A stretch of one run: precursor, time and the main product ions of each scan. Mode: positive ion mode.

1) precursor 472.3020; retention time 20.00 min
81.0701 0.005, 87.0441 0.005, 89.0598 0.038, 95.0856 0.005, 133.0861 0.036, 177.1128 0.014, 309.2794 0.113, 310.2828 0.026, 472.3011 1.000

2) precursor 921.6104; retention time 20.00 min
639.3555 0.016, 711.3773 0.009, 921.6111 1.000

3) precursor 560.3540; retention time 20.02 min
89.0595 0.010, 133.0859 0.008, 309.2790 0.063, 310.2826 0.017, 494.3137 0.005, 560.3528 1.000

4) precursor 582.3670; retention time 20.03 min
89.0595 0.007, 133.0860 0.006, 309.2796 0.051, 310.2827 0.014, 516.3267 0.011, 516.8286 0.007, 582.3665 1.000

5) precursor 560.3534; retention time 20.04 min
89.0597 0.014, 133.0861 0.012, 309.2797 0.072, 310.2835 0.018, 560.3530 1.000

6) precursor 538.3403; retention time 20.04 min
89.0598 0.010, 133.0861 0.008, 309.2794 0.056, 310.2832 0.015, 538.3407 1.000

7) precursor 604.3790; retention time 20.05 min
89.0596 0.011, 133.0860 0.006, 309.2790 0.051, 310.2816 0.013, 538.3386 0.016, 538.8416 0.008, 604.3790 1.000

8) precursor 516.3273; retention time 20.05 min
89.0595 0.010, 133.0868 0.007, 309.2796 0.056, 310.2831 0.014, 516.3273 1.000

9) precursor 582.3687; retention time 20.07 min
89.0594 0.007, 133.0858 0.007, 309.2798 0.049, 310.2838 0.014, 516.3273 0.006, 582.3665 1.000

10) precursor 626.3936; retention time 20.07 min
89.0599 0.008, 133.0870 0.007, 226.9515 0.011, 309.2801 0.042, 310.2843 0.010, 560.3539 0.027, 560.8544 0.014, 626.3936 1.000

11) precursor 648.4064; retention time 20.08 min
133.0863 0.012, 309.2792 0.034, 310.2835 0.012, 582.3673 0.047, 582.8697 0.024, 583.3729 0.009, 648.4061 1.000

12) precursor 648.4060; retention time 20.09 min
309.2802 0.033, 582.3647 0.021, 582.8694 0.021, 648.4059 1.000

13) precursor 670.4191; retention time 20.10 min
89.0590 0.020, 309.2798 0.038, 604.3789 0.058, 604.8858 0.028, 670.4195 1.000

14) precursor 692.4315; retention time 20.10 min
90.9769 0.036, 226.9526 0.067, 309.2771 0.059, 626.3960 0.101, 626.8960 0.053, 692.4326 1.000

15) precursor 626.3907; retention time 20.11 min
90.9768 0.029, 216.9227 0.015, 226.9511 0.027, 309.2803 0.027, 560.3531 0.024, 560.8536 0.015, 626.3929 1.000

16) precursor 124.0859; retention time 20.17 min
83.0603 0.056, 106.0654 0.014, 122.0966 0.195, 124.0872 1.000

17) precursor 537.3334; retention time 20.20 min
309.2791 0.163, 310.2806 0.035, 535.3361 0.083, 537.3322 1.000

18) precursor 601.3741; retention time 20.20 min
309.2794 0.048, 601.3752 1.000

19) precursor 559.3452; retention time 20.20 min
216.9229 0.031, 226.9535 0.049, 309.2790 0.123, 310.2823 0.029, 494.3132 0.034, 557.3480 0.383, 559.3459 1.000

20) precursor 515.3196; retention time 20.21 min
309.2789 0.121, 310.2847 0.041, 515.3195 1.000

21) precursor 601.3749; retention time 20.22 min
215.1277 0.011, 226.9508 0.011, 309.2794 0.052, 601.3739 1.000

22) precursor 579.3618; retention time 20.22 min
215.1281 0.017, 309.2790 0.048, 546.3260 0.014, 579.3609 1.000

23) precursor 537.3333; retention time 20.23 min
309.2802 0.099, 535.3358 0.191, 537.3329 1.000

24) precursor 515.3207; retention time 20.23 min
309.2793 0.084, 513.3226 0.055, 515.3193 1.000

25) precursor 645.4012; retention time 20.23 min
215.1293 0.026, 309.2781 0.026, 645.4013 1.000

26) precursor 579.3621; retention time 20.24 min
215.1296 0.018, 309.2798 0.047, 310.2836 0.011, 579.3616 1.000

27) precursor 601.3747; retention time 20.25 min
215.1273 0.022, 309.2789 0.031, 310.2830 0.012, 568.3398 0.012, 601.3740 1.000

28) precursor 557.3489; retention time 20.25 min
90.9765 0.023, 216.9240 0.021, 226.9513 0.031, 309.2800 0.051, 310.2822 0.013, 557.3474 1.000

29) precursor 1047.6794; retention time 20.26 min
226.9518 0.016, 765.4239 0.021, 859.5745 0.012, 860.5798 0.013, 1045.6582 0.027, 1047.6797 1.000

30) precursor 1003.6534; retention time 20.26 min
226.9526 0.015, 309.2786 0.016, 721.3984 0.013, 1001.6412 0.017, 1003.6531 1.000

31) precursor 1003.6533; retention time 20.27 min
309.2780 0.012, 1001.6383 0.020, 1003.6547 1.000

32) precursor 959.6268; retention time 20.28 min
226.9517 0.012, 309.2775 0.014, 677.3712 0.012, 957.6120 0.027, 959.6273 1.000

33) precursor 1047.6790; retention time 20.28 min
226.9519 0.020, 765.4235 0.017, 859.5756 0.023, 1045.6625 0.030, 1047.6791 1.000

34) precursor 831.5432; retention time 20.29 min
90.9764 0.024, 226.9511 0.031, 829.5578 0.026, 831.5443 1.000

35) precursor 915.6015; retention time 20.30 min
309.2792 0.014, 913.5818 0.025, 915.6004 1.000

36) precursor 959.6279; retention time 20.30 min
226.9507 0.012, 957.6095 0.026, 959.6268 1.000

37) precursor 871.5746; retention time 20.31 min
309.2781 0.021, 869.5641 0.020, 871.5746 1.000

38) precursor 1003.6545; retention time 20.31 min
226.9510 0.038, 1001.6389 0.045, 1003.6522 1.000

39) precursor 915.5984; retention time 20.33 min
226.9516 0.020, 913.5860 0.033, 915.6003 1.000

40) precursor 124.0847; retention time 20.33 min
82.0650 0.024, 83.0603 0.047, 106.0654 0.019, 122.0964 0.192, 124.0870 1.000

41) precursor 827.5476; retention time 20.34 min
226.9515 0.037, 827.5473 1.000

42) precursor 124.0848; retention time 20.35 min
79.0535 0.015, 83.0602 0.075, 122.0964 0.189, 124.0870 1.000

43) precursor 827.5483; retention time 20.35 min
90.9772 0.032, 226.9517 0.071, 825.5327 0.033, 827.5483 1.000

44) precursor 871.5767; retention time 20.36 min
871.5737 1.000

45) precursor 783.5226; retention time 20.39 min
86.0962 0.124, 124.9999 0.124, 184.0734 1.000, 783.5228 0.238

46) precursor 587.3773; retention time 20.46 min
586.3685 0.334, 586.8724 0.197, 587.3764 1.000

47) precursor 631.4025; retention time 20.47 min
90.9762 0.082, 226.9514 0.208, 628.8968 0.057, 629.3898 0.054, 631.4025 1.000

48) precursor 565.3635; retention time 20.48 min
90.9768 0.116, 158.9641 0.054, 226.9517 0.406, 565.3629 1.000

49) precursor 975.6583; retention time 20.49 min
90.9769 0.053, 226.9523 0.065, 430.9128 0.051, 973.6428 0.137, 975.6577 1.000

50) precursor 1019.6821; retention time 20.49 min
226.9536 0.053, 1017.6689 0.261, 1019.6844 1.000

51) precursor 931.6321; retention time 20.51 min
929.6180 0.164, 931.6331 1.000

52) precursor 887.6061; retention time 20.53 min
226.9506 0.056, 885.5908 0.164, 887.6055 1.000

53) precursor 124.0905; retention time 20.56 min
77.0386 0.025, 83.0600 0.055, 106.0652 0.021, 122.0967 0.223, 124.0870 1.000

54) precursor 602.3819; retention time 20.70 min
226.9531 0.040, 602.3831 1.000

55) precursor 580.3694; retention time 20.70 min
579.3625 0.048, 579.8600 0.046, 580.3694 1.000

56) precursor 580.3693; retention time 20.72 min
199.1333 0.025, 580.3688 1.000

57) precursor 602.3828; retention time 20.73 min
226.9514 0.040, 602.3818 1.000

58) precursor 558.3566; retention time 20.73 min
90.9767 0.026, 216.9221 0.023, 226.9517 0.092, 558.3555 1.000

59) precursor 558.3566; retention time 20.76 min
90.9769 0.030, 216.9234 0.052, 226.9518 0.075, 558.3557 1.000

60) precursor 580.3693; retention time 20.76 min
242.9257 0.031, 580.3685 1.000

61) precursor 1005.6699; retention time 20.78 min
226.9528 0.054, 1005.6681 1.000

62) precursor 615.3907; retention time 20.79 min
90.9772 0.022, 199.1326 0.039, 226.9516 0.024, 309.2795 0.023, 580.3683 0.020, 615.3903 1.000

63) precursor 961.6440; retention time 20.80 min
90.9765 0.038, 226.9524 0.029, 961.6429 1.000

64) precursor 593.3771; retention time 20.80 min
199.1336 0.028, 309.2806 0.021, 593.3773 1.000

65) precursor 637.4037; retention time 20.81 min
90.9766 0.039, 199.1324 0.028, 226.9521 0.079, 362.9280 0.020, 637.4036 1.000

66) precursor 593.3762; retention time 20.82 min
199.1332 0.018, 309.2789 0.018, 593.3776 1.000

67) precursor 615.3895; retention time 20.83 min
199.1331 0.032, 226.9524 0.009, 309.2798 0.020, 615.3903 1.000

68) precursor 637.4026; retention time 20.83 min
90.9764 0.019, 199.1340 0.022, 226.9523 0.048, 309.2802 0.017, 362.9271 0.010, 571.3627 0.013, 606.4011 0.011, 637.4030 1.000

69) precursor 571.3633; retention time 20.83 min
199.1336 0.014, 309.2790 0.013, 571.3641 1.000

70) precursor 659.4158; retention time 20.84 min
199.1335 0.032, 309.2793 0.023, 593.3781 0.034, 593.8762 0.021, 628.4171 0.036, 657.4204 0.020, 657.4573 0.018, 659.4175 1.000

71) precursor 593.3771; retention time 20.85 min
199.1333 0.030, 309.2798 0.021, 593.3768 1.000

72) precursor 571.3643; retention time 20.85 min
199.1332 0.015, 309.2785 0.013, 571.3635 1.000

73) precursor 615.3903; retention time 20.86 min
199.1335 0.030, 200.1350 0.007, 309.2784 0.014, 549.3518 0.011, 549.8518 0.007, 615.3889 1.000

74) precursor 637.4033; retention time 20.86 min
90.9762 0.022, 199.1322 0.027, 226.9517 0.040, 309.2800 0.021, 571.3636 0.040, 571.8644 0.010, 606.4037 0.019, 606.9045 0.011, 637.4019 1.000

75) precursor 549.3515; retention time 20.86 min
199.1323 0.016, 309.2781 0.013, 518.3418 0.015, 549.3500 1.000

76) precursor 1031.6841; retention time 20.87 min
90.9770 0.015, 158.9648 0.012, 226.9512 0.011, 749.4290 0.012, 750.4348 0.011, 859.5727 0.010, 1029.6687 0.009, 1031.6842 1.000

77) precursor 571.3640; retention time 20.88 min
199.1330 0.018, 309.2790 0.013, 540.3533 0.014, 571.3636 1.000

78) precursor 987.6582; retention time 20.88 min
987.6584 1.000

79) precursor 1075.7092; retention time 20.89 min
226.9524 0.024, 793.4559 0.047, 903.6015 0.018, 904.6064 0.015, 1073.7107 0.018, 1075.7112 1.000

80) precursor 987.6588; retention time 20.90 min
226.9503 0.008, 705.4039 0.009, 777.4285 0.008, 987.6581 1.000

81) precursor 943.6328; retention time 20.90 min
226.9513 0.011, 943.6325 1.000

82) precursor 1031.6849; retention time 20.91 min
226.9503 0.011, 749.4313 0.015, 859.5747 0.017, 1029.6816 0.013, 1031.6841 1.000

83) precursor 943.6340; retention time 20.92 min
226.9521 0.013, 661.3794 0.010, 808.5848 0.009, 943.6335 1.000

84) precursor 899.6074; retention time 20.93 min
90.9777 0.010, 226.9525 0.016, 899.6067 1.000

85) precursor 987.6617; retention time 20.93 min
90.9764 0.019, 226.9514 0.019, 985.6592 0.015, 987.6588 1.000

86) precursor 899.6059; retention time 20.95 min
90.9768 0.014, 226.9525 0.013, 899.6055 1.000

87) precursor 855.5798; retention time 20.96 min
90.9773 0.024, 226.9513 0.018, 855.5807 1.000

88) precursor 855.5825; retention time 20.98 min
90.9769 0.016, 226.9523 0.019, 855.5819 1.000

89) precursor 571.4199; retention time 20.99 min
571.3657 0.120, 571.4183 1.000, 571.8654 0.085

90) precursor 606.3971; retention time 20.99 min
604.3785 0.042, 604.8895 0.020, 606.3965 1.000

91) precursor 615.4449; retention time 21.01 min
216.9213 0.019, 226.9515 0.019, 584.3843 0.047, 612.8868 0.020, 613.4307 0.019, 615.4440 1.000

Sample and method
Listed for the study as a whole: Alphaproteobacteria, Gammaproteobacteria, Epsilonproteobacteria, Rubrobacteridae
MS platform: maXis
This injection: extract: acetone extract of biomass; method: C18 reversed phase, positive ESI, maXis QToF; material: bacterial cells
Study: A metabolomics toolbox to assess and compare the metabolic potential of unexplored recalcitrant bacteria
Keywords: recalcitrant bacteria, marine bacteria, soil bacteria, novel bacteria species
